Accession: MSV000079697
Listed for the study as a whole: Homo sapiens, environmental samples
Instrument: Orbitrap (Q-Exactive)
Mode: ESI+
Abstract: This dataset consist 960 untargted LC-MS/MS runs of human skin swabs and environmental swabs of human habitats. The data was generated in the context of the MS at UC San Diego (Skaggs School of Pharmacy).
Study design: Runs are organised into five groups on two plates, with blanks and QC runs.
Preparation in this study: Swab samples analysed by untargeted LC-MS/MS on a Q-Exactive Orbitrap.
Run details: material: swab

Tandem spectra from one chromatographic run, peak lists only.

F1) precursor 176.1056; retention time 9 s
82.054, 38
87.045, 14
88.018, 3
88.023, 18
93.046, 5
93.071, 3
94.054, 15
95.062, 15
107.050, 5
108.070, 14
120.057, 5
121.066, 3
121.102, 3
134.073, 41
135.079, 100
136.084, 5
149.097, 7
153.090, 4
161.084, 5
176.106, 75

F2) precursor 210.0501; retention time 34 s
83.022, 4
88.969, 5
94.066, 3
112.087, 3
113.964, 4
116.964, 4
120.081, 3
121.040, 21
139.050, 7
143.998, 4
150.064, 3
151.037, 4
154.110, 10
165.007, 3
165.102, 3
167.070, 5
168.011, 6
168.126, 4
170.996, 4
189.007, 17
191.081, 100
192.085, 28
192.102, 7
193.084, 3
193.134, 5
194.118, 4
207.018, 8
210.050, 90

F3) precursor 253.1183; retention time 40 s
80.949, 1
86.098, 1
87.046, 2
89.060, 2
95.051, 1
97.065, 10
103.039, 3
107.087, 1
110.072, 2
115.077, 1
120.081, 7
121.040, 23
122.045, 1
139.050, 30
140.055, 1
159.057, 1
163.098, 1
165.091, 3
166.086, 5
175.089, 1
193.098, 1
195.077, 2
210.113, 3
217.098, 2
235.074, 8
235.108, 60
236.111, 9
253.122, 100

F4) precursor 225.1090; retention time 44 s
85.065, 6
96.082, 7
97.066, 2
109.065, 3
113.108, 4
113.964, 3
114.093, 7
120.081, 4
121.086, 4
141.024, 9
148.991, 3
149.096, 3
154.050, 2
159.033, 14
165.053, 6
165.090, 3
166.125, 3
167.069, 9
183.016, 4
185.012, 33
203.023, 100
204.026, 5
207.032, 6
207.103, 3
208.136, 3
209.081, 7
221.033, 40
222.037, 3

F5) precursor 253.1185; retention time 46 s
87.056, 1
89.060, 2
97.065, 8
103.039, 2
115.076, 2
120.081, 24
121.040, 24
121.084, 3
122.043, 2
133.087, 1
136.076, 1
139.050, 13
159.056, 2
166.086, 33
167.090, 3
175.087, 2
182.081, 1
195.099, 2
207.113, 9
208.116, 1
210.112, 1
217.097, 2
225.005, 2
235.070, 4
235.108, 74
236.111, 13
237.112, 1
253.117, 100

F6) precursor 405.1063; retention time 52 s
86.098, 5
118.088, 2
125.098, 2
131.004, 13
149.014, 28
167.025, 7
167.096, 2
167.109, 8
183.115, 2
185.012, 12
191.031, 3
199.066, 2
203.005, 4
203.026, 49
204.028, 2
217.078, 4
221.037, 20
245.074, 8
259.024, 5
259.054, 85
260.057, 8
277.032, 6
277.065, 100
278.068, 12
302.163, 2
345.130, 2
345.170, 7
405.110, 3

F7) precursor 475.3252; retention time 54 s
86.098, 1
175.122, 2
185.012, 6
203.023, 32
221.033, 18
249.157, 100
250.160, 14
251.100, 7
331.014, 1
331.070, 38
345.128, 1

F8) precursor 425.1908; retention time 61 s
115.052, 3
117.067, 1
118.066, 2
120.081, 5
140.070, 2
144.082, 2
146.060, 21
147.065, 1
159.094, 3
166.086, 5
181.074, 3
183.102, 2
184.075, 1
188.047, 3
188.071, 100
189.074, 16
205.097, 32
206.101, 4
216.057, 2
217.076, 4
232.967, 2
235.110, 1
265.069, 2
285.076, 5
292.134, 1
409.163, 7

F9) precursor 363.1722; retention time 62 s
86.098, 3
123.045, 1
136.073, 5
146.060, 5
151.039, 7
159.093, 1
181.072, 4
185.045, 2
185.117, 40
186.123, 3
188.071, 29
189.074, 3
203.052, 6
205.097, 12
216.991, 4
230.106, 1
251.101, 9
303.090, 15
303.141, 100
304.094, 3
304.145, 17
304.212, 41
305.153, 3
305.215, 4
342.075, 2
360.085, 2

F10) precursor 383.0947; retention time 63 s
84.082, 1
85.030, 1
86.098, 1
103.040, 1
110.072, 1
114.092, 1
120.082, 2
136.077, 1
139.051, 1
140.068, 8
156.078, 1
166.089, 1
173.131, 1
181.074, 2
183.101, 1
185.042, 21
186.047, 1
188.073, 3
191.031, 1
205.100, 1
221.042, 13
222.048, 1
250.122, 1
265.009, 3
275.019, 1
305.161, 2
338.176, 1
383.094, 100

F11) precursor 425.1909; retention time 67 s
87.057, 1
115.052, 2
118.067, 2
120.082, 3
127.052, 1
132.082, 1
140.070, 1
144.083, 3
145.063, 1
146.060, 18
147.064, 2
159.092, 3
166.086, 3
172.074, 1
181.075, 1
188.071, 100
189.074, 15
205.097, 34
206.100, 5
214.085, 1
216.054, 2
241.098, 1
253.122, 1
259.104, 2
292.135, 1

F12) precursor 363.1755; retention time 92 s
84.046, 1
85.041, 1
120.081, 5
123.046, 2
136.077, 1
167.073, 9
181.049, 4
185.044, 1
203.055, 3
303.093, 4
303.109, 5
303.141, 100
304.145, 17
305.156, 3

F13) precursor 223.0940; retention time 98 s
81.070, 1
82.066, 2
93.070, 1
95.050, 2
97.065, 1
99.044, 2
107.086, 2
109.065, 2
111.081, 1
116.071, 3
119.086, 1
121.065, 1
121.101, 1
123.081, 2
129.104, 1
134.096, 1
135.080, 1
147.080, 1
149.098, 2
161.097, 1
161.109, 2
165.091, 2
197.129, 2
205.087, 2
206.121, 2
207.100, 2
207.141, 1
223.094, 100

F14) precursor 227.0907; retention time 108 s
95.050, 20
99.045, 12
105.070, 16
107.086, 6
109.065, 15
123.081, 10
125.060, 8
137.060, 7
139.075, 17
150.091, 9
151.075, 17
152.047, 8
153.091, 8
155.069, 10
163.039, 9
166.062, 20
167.070, 100
168.074, 12
168.102, 14
178.062, 65
179.066, 9
181.085, 20
183.065, 6
195.065, 20
196.071, 6
209.081, 48
210.085, 6
227.090, 50

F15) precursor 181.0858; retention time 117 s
81.070, 17
93.070, 42
95.050, 51
95.086, 28
97.065, 40
99.044, 56
99.081, 15
107.086, 23
109.065, 12
109.101, 12
111.081, 15
113.964, 28
119.086, 17
121.065, 20
121.101, 21
123.044, 20
123.081, 57
125.060, 43
131.974, 12
135.080, 63
136.077, 16
137.096, 31
139.075, 13
147.080, 13
153.091, 16
163.075, 100
165.091, 39
181.088, 69

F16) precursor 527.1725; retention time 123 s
84.045, 2
84.082, 2
86.097, 7
110.073, 3
120.083, 2
129.104, 2
136.077, 3
137.061, 2
140.070, 3
151.040, 1
156.079, 4
185.045, 3
187.074, 1
210.137, 2
211.077, 1
220.070, 8
221.081, 5
244.096, 2
267.087, 1
267.126, 1
283.151, 9
329.090, 13
383.132, 6
393.217, 5
465.174, 10
466.183, 2
467.161, 5
527.174, 100

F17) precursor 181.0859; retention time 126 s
79.055, 13
81.070, 11
83.050, 11
93.070, 39
95.050, 50
95.086, 17
97.065, 18
99.044, 41
107.086, 18
109.065, 12
109.101, 10
111.081, 26
113.964, 22
117.070, 11
119.086, 15
121.065, 23
121.101, 22
123.044, 14
123.081, 39
125.060, 24
135.081, 57
137.096, 19
139.075, 12
153.091, 25
163.075, 61
165.091, 25
171.065, 16
181.088, 100

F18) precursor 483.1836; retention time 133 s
86.098, 1
137.060, 1
184.073, 1
215.139, 1
275.074, 1
303.088, 1
335.094, 1
351.141, 1
483.184, 100

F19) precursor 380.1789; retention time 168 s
85.065, 2
89.060, 4
93.070, 3
95.050, 3
95.086, 3
97.065, 3
99.044, 4
101.060, 3
107.086, 3
109.065, 4
111.044, 4
123.081, 3
125.060, 3
125.098, 3
133.086, 3
135.081, 2
143.070, 6
149.098, 3
150.066, 6
167.069, 2
199.096, 3
203.091, 5
217.110, 12
225.110, 5
248.139, 100
249.143, 17
345.162, 3
363.185, 5

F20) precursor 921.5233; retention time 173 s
921.523, 100

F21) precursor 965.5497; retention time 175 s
291.134, 1
965.549, 100

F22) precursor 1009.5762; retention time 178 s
252.265, 1
1009.576, 100

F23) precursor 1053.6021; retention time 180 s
1053.602, 100

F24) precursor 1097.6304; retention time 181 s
1097.629, 100

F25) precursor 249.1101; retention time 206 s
81.070, 16
93.070, 13
95.051, 8
95.086, 12
99.044, 14
105.070, 10
107.086, 14
109.065, 9
109.103, 8
119.087, 8
121.065, 8
121.101, 10
123.081, 10
123.117, 13
131.086, 9
133.101, 11
135.082, 7
145.101, 13
147.119, 8
149.098, 10
173.096, 14
187.112, 10
191.106, 10
215.107, 8
231.138, 9
233.117, 11
233.153, 8
249.114, 100

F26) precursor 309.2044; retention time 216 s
81.070, 61
83.050, 53
93.070, 67
95.086, 67
99.044, 99
99.081, 49
105.070, 56
107.049, 55
107.086, 85
109.065, 65
109.103, 56
119.087, 51
121.101, 70
123.081, 87
125.096, 87
127.076, 50
127.112, 49
133.065, 58
133.101, 51
137.060, 78
145.101, 50
149.096, 49
162.067, 59
163.112, 77
205.122, 50
235.079, 48
273.189, 50
291.200, 100

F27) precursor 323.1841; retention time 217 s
81.071, 3
93.070, 4
95.050, 3
95.086, 4
97.065, 3
99.044, 4
99.081, 2
105.070, 3
107.086, 3
109.066, 3
109.101, 2
111.081, 2
119.086, 2
121.066, 3
121.102, 2
123.081, 4
125.096, 3
127.076, 2
133.101, 2
135.080, 3
137.096, 3
149.098, 2
151.112, 2
153.091, 3
289.185, 3
305.179, 2
307.195, 2
323.182, 100

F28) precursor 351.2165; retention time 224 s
81.070, 10
93.070, 12
95.086, 13
99.044, 22
101.060, 17
105.070, 8
107.086, 14
109.065, 10
111.081, 9
119.086, 10
121.101, 9
123.081, 12
125.096, 22
133.101, 9
135.081, 9
137.096, 8
139.075, 8
145.101, 9
149.096, 12
167.106, 10
183.102, 12
189.127, 11
195.101, 8
209.120, 15
293.174, 11
315.195, 10
333.206, 20
351.220, 100

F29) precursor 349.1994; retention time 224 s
81.070, 4
93.070, 4
95.050, 3
95.086, 4
99.044, 7
101.060, 6
105.070, 4
107.086, 5
109.065, 5
109.101, 3
119.086, 4
121.101, 4
123.081, 4
125.096, 8
133.101, 3
135.080, 3
145.101, 3
149.096, 6
165.091, 3
167.107, 3
183.104, 4
189.130, 3
205.122, 3
209.117, 3
293.175, 4
315.201, 4
333.212, 7
349.199, 100

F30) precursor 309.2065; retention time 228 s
81.070, 42
85.065, 35
93.070, 48
95.050, 26
95.086, 55
99.045, 63
99.081, 42
105.070, 31
107.086, 66
109.065, 39
109.102, 54
119.086, 35
121.101, 49
123.081, 59
125.096, 59
127.076, 26
127.112, 57
133.101, 35
135.080, 26
149.096, 35
151.112, 32
163.112, 31
205.122, 35
273.189, 29
275.205, 29
291.201, 71
293.216, 32
309.210, 100

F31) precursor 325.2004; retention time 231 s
81.070, 49
83.050, 44
93.070, 38
95.050, 31
95.086, 57
97.065, 30
99.045, 62
99.081, 32
107.086, 47
109.065, 36
109.102, 35
111.081, 28
121.101, 31
123.081, 42
125.096, 41
133.103, 33
135.081, 36
137.060, 37
137.096, 29
149.096, 29
151.112, 36
153.091, 34
163.075, 29
284.222, 42
289.184, 27
291.200, 29
307.197, 32
325.205, 100

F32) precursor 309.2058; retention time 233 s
81.071, 52
93.070, 63
95.050, 35
95.086, 67
99.044, 100
99.081, 55
105.070, 36
107.086, 70
109.065, 39
109.102, 54
119.086, 40
121.101, 52
123.081, 58
125.096, 65
133.101, 49
135.080, 35
137.098, 38
145.103, 34
147.117, 46
149.096, 40
151.112, 41
155.107, 33
273.189, 33
275.205, 44
291.201, 71
293.216, 35
293.258, 82
309.210, 85

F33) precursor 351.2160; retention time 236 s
81.070, 10
85.065, 8
93.071, 13
95.050, 8
95.086, 14
99.046, 15
105.070, 8
107.086, 14
109.065, 10
109.102, 8
111.082, 9
119.087, 8
121.103, 11
123.081, 12
125.096, 18
133.101, 8
135.081, 9
145.086, 13
149.096, 10
151.112, 7
153.091, 8
163.112, 7
165.091, 8
183.102, 7
189.115, 7
209.120, 12
333.211, 9
351.220, 100

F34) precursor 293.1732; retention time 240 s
81.070, 31
93.070, 46
95.086, 37
99.044, 41
99.081, 28
105.070, 24
107.086, 40
109.065, 25
109.102, 27
111.081, 24
119.086, 28
121.101, 25
123.043, 44
123.081, 39
125.096, 27
127.112, 36
133.101, 26
135.081, 22
147.117, 27
149.096, 30
151.112, 22
155.107, 21
159.117, 21
183.101, 21
275.169, 26
275.205, 26
276.165, 32
293.177, 100

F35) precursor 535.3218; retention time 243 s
83.086, 5
89.060, 9
93.070, 5
95.049, 4
95.086, 5
99.044, 5
107.086, 7
109.065, 5
109.102, 5
111.044, 4
111.081, 6
123.081, 4
125.096, 10
133.086, 5
133.102, 5
137.060, 5
173.081, 11
189.114, 5
213.112, 6
227.130, 5
245.137, 4
251.125, 4
309.167, 5
335.184, 5
373.185, 5
401.217, 8
419.245, 6
535.329, 100

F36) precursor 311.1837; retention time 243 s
81.070, 22
83.086, 13
93.070, 17
95.050, 12
95.086, 22
99.044, 11
99.081, 13
107.086, 21
109.101, 17
111.082, 11
119.086, 15
121.103, 14
123.081, 14
125.096, 21
127.112, 13
133.101, 15
137.096, 13
147.117, 10
149.096, 13
151.112, 11
155.107, 11
159.080, 28
163.112, 13
185.096, 13
275.205, 18
289.073, 13
293.216, 27
311.188, 100

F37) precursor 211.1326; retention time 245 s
79.055, 32
81.034, 97
81.070, 47
83.050, 39
83.086, 63
85.065, 41
91.055, 32
93.070, 39
95.050, 56
95.086, 40
99.045, 68
105.034, 48
105.070, 35
107.086, 36
111.081, 34
113.061, 24
119.086, 39
131.086, 25
133.103, 53
135.117, 30
147.117, 36
149.060, 83
153.091, 39
157.103, 39
175.112, 60
189.007, 24
193.122, 100
211.136, 56

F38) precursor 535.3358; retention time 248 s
81.070, 5
89.060, 11
93.070, 5
95.050, 4
95.086, 6
97.065, 4
97.102, 5
99.045, 5
107.086, 8
109.065, 6
109.102, 5
111.081, 4
123.081, 6
125.096, 12
133.086, 7
137.059, 4
153.091, 4
184.073, 6
189.114, 5
227.127, 6
309.167, 5
335.182, 7
379.212, 5
393.225, 5
419.242, 7
477.285, 8
517.317, 5
535.329, 100

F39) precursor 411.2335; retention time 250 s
81.071, 17
85.065, 11
93.070, 16
95.050, 10
95.086, 19
97.065, 12
97.102, 11
99.044, 18
107.086, 20
109.065, 14
109.101, 12
119.086, 11
121.101, 14
123.081, 18
125.096, 21
127.112, 9
133.102, 15
135.081, 11
145.101, 9
149.096, 10
151.112, 10
155.107, 9
163.112, 9
183.102, 11
240.159, 13
310.273, 13
351.214, 10
411.237, 100

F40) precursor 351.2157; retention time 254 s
81.070, 10
85.065, 6
93.070, 12
95.086, 14
97.065, 6
99.045, 11
99.081, 6
101.060, 6
105.070, 5
107.086, 15
109.065, 7
109.101, 10
111.081, 6
119.086, 8
121.101, 7
123.081, 8
125.096, 8
133.101, 6
135.081, 6
145.101, 6
147.117, 6
149.096, 5
151.112, 6
165.093, 7
167.106, 5
315.200, 6
333.211, 9
351.214, 100

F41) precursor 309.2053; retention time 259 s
81.071, 31
85.066, 15
93.070, 24
95.086, 28
97.065, 14
99.044, 39
99.081, 17
105.070, 20
107.087, 26
109.065, 21
109.102, 26
119.087, 16
121.101, 24
123.081, 24
125.096, 22
133.101, 18
135.081, 17
135.117, 14
137.061, 16
137.096, 15
149.098, 18
151.112, 16
193.122, 21
273.189, 16
275.205, 21
291.200, 30
293.216, 22
309.209, 100

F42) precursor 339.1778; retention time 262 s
81.071, 89
93.072, 68
95.087, 100
97.066, 44
99.046, 93
99.082, 41
107.087, 88
109.067, 46
109.103, 61
111.082, 44
119.087, 44
121.103, 48
123.081, 71
125.098, 50
127.114, 44
133.103, 53
135.082, 55
135.119, 51
137.060, 47
139.077, 46
147.119, 49
149.060, 43
149.098, 43
153.093, 49
245.154, 45
303.201, 82
305.180, 53
321.207, 65

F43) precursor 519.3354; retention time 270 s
81.070, 7
83.050, 6
83.086, 4
89.060, 5
93.070, 5
95.086, 7
97.065, 6
97.102, 5
99.044, 8
101.060, 6
105.071, 4
107.086, 9
109.065, 5
109.101, 7
119.086, 5
121.101, 4
123.080, 5
125.096, 9
133.101, 4
135.081, 4
137.096, 4
145.101, 4
147.118, 4
149.096, 6
163.112, 4
227.131, 4
501.323, 4
519.333, 100

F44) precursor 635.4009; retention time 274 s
81.068, 2
83.084, 2
89.058, 2
95.084, 3
97.099, 4
107.083, 2
109.099, 2
125.094, 8
139.072, 2
153.088, 2
171.099, 2
175.094, 2
189.109, 8
213.112, 3
227.128, 14
228.131, 2
245.138, 3
385.222, 2
397.223, 2
413.216, 3
415.233, 3
431.228, 4
555.315, 3
563.377, 53
564.381, 19
565.386, 2
601.320, 2
635.398, 100

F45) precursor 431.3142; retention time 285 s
81.070, 3
83.087, 2
93.070, 2
95.087, 3
97.065, 2
97.102, 3
99.044, 2
107.086, 4
109.065, 2
109.102, 4
111.081, 2
119.086, 4
121.040, 2
121.101, 3
123.081, 2
125.096, 4
133.065, 11
133.101, 2
135.081, 3
189.115, 2
217.143, 3
227.131, 2
254.248, 100
255.251, 22
268.263, 2
298.274, 22
299.277, 4
415.268, 3

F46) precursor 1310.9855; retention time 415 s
87.046, 3
97.103, 4
99.082, 6
101.098, 13
115.077, 7
115.114, 68
116.117, 5
117.093, 49
118.095, 2
157.125, 3
159.141, 3
173.156, 100
174.160, 10
175.136, 10
231.200, 12
233.179, 5
289.241, 1
291.222, 1
447.348, 9
448.358, 2

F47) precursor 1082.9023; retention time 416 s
83.087, 3
85.102, 5
87.046, 3
89.060, 11
95.087, 2
97.102, 3
111.118, 1
117.091, 4
133.086, 4
177.114, 2
311.294, 100
312.298, 22
339.329, 2
1082.903, 4

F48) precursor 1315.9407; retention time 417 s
77.877, 2
173.155, 2
277.970, 2
420.950, 2
691.803, 2
968.416, 2
1207.799, 2
1306.779, 3
1315.941, 100

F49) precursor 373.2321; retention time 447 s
80.949, 3
90.977, 75
129.115, 3
158.965, 3
228.943, 3
251.213, 3
255.232, 34
256.239, 4
270.954, 3
319.186, 3
327.191, 7
327.227, 100
328.231, 22
343.087, 5

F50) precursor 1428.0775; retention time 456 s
85.868, 4
101.097, 11
115.076, 9
115.112, 63
117.093, 52
118.096, 6
143.019, 4
173.156, 100
174.159, 8
231.198, 6
345.194, 5
447.350, 9
955.680, 5

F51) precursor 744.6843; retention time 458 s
87.045, 2
88.973, 1
89.061, 4
99.082, 1
115.077, 3
117.093, 5
125.001, 1
133.088, 2
135.004, 1
175.134, 2
177.114, 1
192.000, 1
226.953, 1
289.945, 1
406.153, 1
524.005, 1
570.313, 1
588.153, 1
727.561, 2
744.684, 100
